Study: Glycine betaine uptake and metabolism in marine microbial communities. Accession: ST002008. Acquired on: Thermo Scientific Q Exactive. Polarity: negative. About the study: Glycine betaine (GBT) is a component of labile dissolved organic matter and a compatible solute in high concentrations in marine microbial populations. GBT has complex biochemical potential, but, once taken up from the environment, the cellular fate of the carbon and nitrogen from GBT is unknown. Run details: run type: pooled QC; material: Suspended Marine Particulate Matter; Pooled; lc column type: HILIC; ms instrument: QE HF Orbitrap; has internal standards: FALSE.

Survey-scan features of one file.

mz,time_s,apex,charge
148.0506,878,8.4e5,-
105.0446,878,7.9e5,-
82.0286,878,7.3e5,-
134.0349,878,7.1e5,-
82.0398,878,7.0e5,-
120.0555,878,6.5e5,-
81.0445,878,6.2e5,-
171.0667,878,6.2e5,-
121.0507,878,6.1e5,-
118.0398,878,6.0e5,-
150.0662,878,5.5e5,-
175.0617,878,5.2e5,-
124.0504,878,4.5e5,-
99.0187,878,4.4e5,-
93.0082,878,4.0e5,-
189.0775,878,3.9e5,-
121.0395,878,3.6e5,-
172.0620,878,3.4e5,-
161.0459,878,3.4e5,-
177.0774,878,3.2e5,-
114.0184,878,2.8e5,-
111.0187,878,2.7e5,-
173.0459,878,2.4e5,-
119.0239,878,2.4e5,-
116.0242,878,2.3e5,-
113.0344,878,2.3e5,-
173.0823,878,2.3e5,-
96.0078,878,2.2e5,-
152.0455,878,2.1e5,-
160.0507,878,2.1e5,-
134.0713,878,1.7e5,-
237.8706,878,1.0e5,-
198.0779,879,2.8e5,-
188.0570,880,1.3e5,-
100.0028,880,1.0e5,-
238.8697,881,1.3e5,-
60.9824,882,7.0e5,-
61.0056,882,2.1e5,-
240.8705,882,1.3e5,-
234.8719,882,9.0e4,-
100.0392,883,1.5e5,-
117.0181,884,1.9e5,-
61.0268,886,3.5e5,-
143.1067,886,2.6e5,-
227.9197,887,1.9e5,-
98.9655,889,1.3e5,-
101.0344,890,1.2e5,-
162.9592,891,1.3e5,-
135.9440,892,1.5e5,-
120.0555,895,8.7e5,-
60.8695,895,8.2e5,-
157.0510,895,7.3e5,-
90.0085,895,6.7e5,-
122.0348,895,6.3e5,-
118.0399,895,6.2e5,-
107.0239,895,4.9e5,-
108.0190,895,4.2e5,-
161.0458,895,3.5e5,-
93.0081,895,3.3e5,-
144.0556,895,2.7e5,-
125.0344,895,2.3e5,-
146.0714,895,2.1e5,-
166.0614,895,2.0e5,-
146.0350,895,2.0e5,-
190.0727,895,2.0e5,-
60.9734,895,1.8e5,-
133.0396,895,1.8e5,-
161.0824,895,1.7e5,-
96.0079,895,1.5e5,-
228.0889,895,1.5e5,-
96.0555,895,1.4e5,-
108.0554,895,1.3e5,-
211.0731,895,1.2e5,-
164.0456,895,1.2e5,-
61.0270,896,3.7e5,-
66.0085,896,2.9e5,-
101.0232,896,1.5e5,-
214.9331,896,1.1e5,-
87.0187,897,2.0e5,-
163.0615,898,7.9e5,-
116.0243,898,2.8e5,-
172.0620,898,2.7e5,-
173.0823,898,2.0e5,-
201.0775,898,2.0e5,-
135.0553,898,2.0e5,-
134.0713,898,1.7e5,-
142.0400,898,1.7e5,-
110.0430,898,1.3e5,-
210.0780,898,1.2e5,-
60.9788,899,2.6e5,-
61.1144,900,8.9e5,-
61.0051,900,2.3e5,-
280.9054,900,1.8e5,-
157.0114,900,1.2e5,-
265.9101,901,1.7e5,-
61.0358,902,3.3e5,-
214.0802,902,2.0e5,-
61.0096,902,2.0e5,-
60.9667,903,8.5e5,-
172.0620,904,2.1e5,-
107.0370,904,1.4e5,-
103.9977,905,1.3e5,-
101.0232,906,1.2e5,-
256.9108,907,1.4e5,-
116.9333,908,1.2e5,-
156.9422,908,2.8e5,-
61.1152,908,2.3e5,-
114.9348,910,1.6e5,-
227.9190,911,2.2e5,-
131.0352,912,8.9e5,-
134.0349,912,5.8e5,-
159.0667,912,4.8e5,-
222.9145,914,2.0e5,-
128.0341,915,1.1e5,-
101.0344,916,1.2e5,-
162.9592,916,1.1e5,-
60.9736,917,2.4e5,-
134.0712,917,9.7e4,-
60.9667,918,6.0e5,-
66.0085,919,5.4e5,-
138.0662,919,2.9e5,-
117.9275,919,2.2e5,-
146.0349,919,2.1e5,-
111.0188,919,1.8e5,-
205.1592,921,1.7e5,-
225.0890,921,1.6e5,-
188.9537,923,1.7e5,-
105.9347,924,1.4e5,-
99.9245,924,1.4e5,-
158.9926,925,1.6e5,-
103.0024,925,1.5e5,-
133.9840,925,1.0e5,-
61.0273,926,2.4e5,-
100.0027,927,9.5e4,-
194.9051,928,1.7e5,-
61.0021,929,6.9e5,-
133.0508,929,5.3e5,-
189.0773,929,3.7e5,-
210.0780,929,2.5e5,-
146.0349,929,2.4e5,-
185.0823,929,1.8e5,-
213.0887,929,1.5e5,-
158.0348,929,1.1e5,-
162.0775,929,9.1e4,-
173.0459,931,2.5e5,-
133.0396,931,1.3e5,-
206.9520,931,1.0e5,-
141.0004,933,8.2e4,-
120.0555,935,9.7e5,-
148.0506,935,9.5e5,-
122.0348,935,9.5e5,-
105.0446,935,9.3e5,-
136.0505,935,9.3e5,-
92.0242,935,9.1e5,-
134.0349,935,8.8e5,-
60.9667,935,8.5e5,-
163.0615,935,8.4e5,-
118.0399,935,7.9e5,-
121.0508,935,7.7e5,-
159.0667,935,7.2e5,-
157.0510,935,7.1e5,-
130.0399,935,7.1e5,-
66.0085,935,6.5e5,-
124.0505,935,6.0e5,-
95.0238,935,5.9e5,-
81.0445,935,5.5e5,-
133.0509,935,5.1e5,-
111.0552,935,5.1e5,-
121.0395,935,4.4e5,-
147.0665,935,4.3e5,-
93.0082,935,3.8e5,-
65.9971,935,2.5e5,-
94.0285,935,1.8e5,-
116.0242,935,1.8e5,-
96.0555,935,1.7e5,-
113.0344,935,1.7e5,-
100.0391,935,1.3e5,-
84.0190,935,1.3e5,-
61.0358,936,3.5e5,-
272.9241,936,1.2e5,-
210.0589,937,1.8e5,-
96.0079,938,1.6e5,-
61.0045,939,2.7e5,-
145.0509,940,7.9e5,-
165.0184,940,3.8e5,-
101.0596,940,2.6e5,-
134.9808,940,1.4e5,-
60.8696,941,7.5e5,-
227.9187,941,2.0e5,-
107.0360,942,5.2e5,-
256.9107,942,1.5e5,-
209.0086,943,8.5e5,-
214.9331,943,1.7e5,-
206.9519,943,1.2e5,-
238.9484,944,2.3e5,-
76.9687,945,1.2e5,-
60.9665,945,9.2e5,-
61.0268,945,3.3e5,-
200.0933,945,9.9e4,-
60.9676,947,4.3e5,-
89.0231,947,1.7e5,-
162.9591,947,1.1e5,-
78.9176,948,9.9e4,-
215.0932,948,9.3e4,-
122.0348,949,9.7e5,-
134.0349,949,9.3e5,-
82.0286,949,9.0e5,-
120.0555,949,8.4e5,-
163.0616,949,7.9e5,-
157.0510,949,7.9e5,-
130.0399,949,7.8e5,-
82.0398,949,7.6e5,-
121.0508,949,7.5e5,-
105.0446,949,6.8e5,-
159.0666,949,6.6e5,-
123.0552,949,6.6e5,-
171.0667,949,6.3e5,-
107.0239,949,6.2e5,-
150.0663,949,5.8e5,-
175.0617,949,5.7e5,-
95.0238,949,5.4e5,-
118.0399,949,5.3e5,-
133.0508,949,5.1e5,-
162.0663,949,5.0e5,-
111.0551,949,5.0e5,-
189.0775,949,4.8e5,-
187.0618,949,4.6e5,-
124.0505,949,4.3e5,-
202.0729,949,3.9e5,-
90.0085,949,3.9e5,-
121.0395,949,3.6e5,-
161.0459,949,3.5e5,-
125.0345,949,3.5e5,-
216.0886,949,3.5e5,-
173.0824,949,3.5e5,-
173.0461,949,3.4e5,-
152.0456,949,3.3e5,-
160.0507,949,3.2e5,-
198.0779,949,3.1e5,-
201.0774,949,3.1e5,-
166.0613,949,3.0e5,-
96.0079,949,2.8e5,-
225.0891,949,2.8e5,-
116.0242,949,2.8e5,-
144.0556,949,2.8e5,-
172.0620,949,2.6e5,-
113.0344,949,2.2e5,-
184.0622,949,2.1e5,-
146.0713,949,2.0e5,-
160.0620,949,1.9e5,-
100.0392,949,1.9e5,-
162.0776,949,1.8e5,-
156.0558,949,1.8e5,-
80.0105,949,1.8e5,-
213.0889,949,1.8e5,-
139.0502,949,1.8e5,-
164.0457,949,1.7e5,-
161.0824,949,1.7e5,-
210.0780,949,1.6e5,-
135.0552,949,1.5e5,-
146.0350,949,1.5e5,-
72.9919,949,1.5e5,-
203.0932,949,1.4e5,-
228.0887,949,1.4e5,-
183.0667,949,1.2e5,-
102.0548,949,8.6e4,-
133.0396,950,2.5e5,-
119.0239,950,2.0e5,-
222.9145,950,1.8e5,-
158.0463,950,1.4e5,-
196.0622,950,1.4e5,-
60.9798,951,5.5e5,-
61.0052,951,2.4e5,-
280.9054,951,2.2e5,-
272.9239,951,1.5e5,-
100.9844,952,3.8e5,-
206.9519,953,1.7e5,-
105.9347,953,1.3e5,-
166.0534,953,1.2e5,-
115.0388,955,1.9e5,-
82.0285,956,5.9e5,-
86.0235,956,5.6e5,-
157.0114,956,1.4e5,-
129.0910,959,1.8e5,-
108.0191,960,6.6e5,-
147.0666,960,5.1e5,-
65.9972,960,5.0e5,-
93.0081,960,4.9e5,-
186.0778,960,4.9e5,-
149.0458,960,4.6e5,-
110.0347,960,4.6e5,-
99.0188,960,4.6e5,-
97.0395,960,4.2e5,-
177.0774,960,4.1e5,-
125.0345,960,3.8e5,-
111.0188,960,3.7e5,-
138.0662,960,3.6e5,-
190.0727,960,2.0e5,-
134.0713,960,2.0e5,-
138.0298,960,1.7e5,-
139.0502,960,1.5e5,-
128.0341,960,1.2e5,-
61.0173,963,3.9e5,-
89.0231,963,9.6e4,-
133.9838,963,8.4e4,-
112.9980,966,1.4e5,-
190.9741,967,1.5e5,-
100.0028,967,1.4e5,-
180.9573,969,3.9e5,-
72.0078,969,2.2e5,-
114.9350,969,2.2e5,-
105.9347,969,1.8e5,-
165.0184,969,1.5e5,-
61.0025,972,3.6e5,-
61.0273,972,2.7e5,-
156.0558,973,1.1e5,-
129.0295,973,1.0e5,-
60.8696,974,7.0e5,-
84.0191,974,1.5e5,-
148.0506,975,9.5e5,-
122.0348,975,9.4e5,-
163.0616,975,8.9e5,-
134.0349,975,8.8e5,-
121.0508,975,8.5e5,-
105.0446,975,8.4e5,-
118.0399,975,8.0e5,-
157.0510,975,8.0e5,-
133.0509,975,7.8e5,-
171.0668,975,7.3e5,-
150.0663,975,7.0e5,-
66.0085,975,6.7e5,-
175.0617,975,6.5e5,-
159.0667,975,6.0e5,-
82.0398,975,5.8e5,-
90.0085,975,5.6e5,-
81.0445,975,5.5e5,-
123.0552,975,5.4e5,-
110.0347,975,5.3e5,-
124.0505,975,5.2e5,-
189.0775,975,5.1e5,-
95.0238,975,4.9e5,-
93.0082,975,4.9e5,-
162.0664,975,4.5e5,-
149.0459,975,4.4e5,-
147.0666,975,4.4e5,-
107.0239,975,4.2e5,-
187.0618,975,4.1e5,-
177.0773,975,3.9e5,-
216.0887,975,3.6e5,-
108.0191,975,3.4e5,-
173.0824,975,3.4e5,-
198.0779,975,3.4e5,-
202.0728,975,3.4e5,-
160.0507,975,3.3e5,-
121.0395,975,3.2e5,-
190.0728,975,3.2e5,-
111.0552,975,3.1e5,-
144.0557,975,3.1e5,-
65.9972,975,3.0e5,-
138.0662,975,2.8e5,-
184.0621,975,2.8e5,-
172.0620,975,2.8e5,-
116.0243,975,2.7e5,-
135.0553,975,2.5e5,-
146.0349,975,2.3e5,-
146.0713,975,2.3e5,-
140.0456,975,2.3e5,-
137.0346,975,2.3e5,-
134.0712,975,2.2e5,-
133.0396,975,2.2e5,-
67.0289,975,2.1e5,-
96.0555,975,2.0e5,-
94.0285,975,1.9e5,-
76.9868,975,1.9e5,-
200.0938,975,1.8e5,-
161.0824,975,1.8e5,-
225.0892,975,1.8e5,-
185.0825,975,1.7e5,-
213.0729,975,1.5e5,-
96.0079,975,1.5e5,-
158.0463,975,1.4e5,-
127.0502,975,1.3e5,-
239.1054,975,1.1e5,-
82.0286,976,5.5e5,-
186.0779,976,4.5e5,-
161.0459,976,3.1e5,-
152.0456,976,2.5e5,-
166.0613,976,2.5e5,-
201.0775,976,2.5e5,-
173.0460,976,2.3e5,-
123.0187,976,1.7e5,-
164.0456,976,1.6e5,-
113.0344,976,1.5e5,-
139.0502,976,1.4e5,-
134.9808,976,9.5e4,-
166.0534,977,1.2e5,-
165.0185,979,1.4e5,-
256.9110,979,1.8e5,-
72.9918,979,1.3e5,-
116.9333,979,1.1e5,-
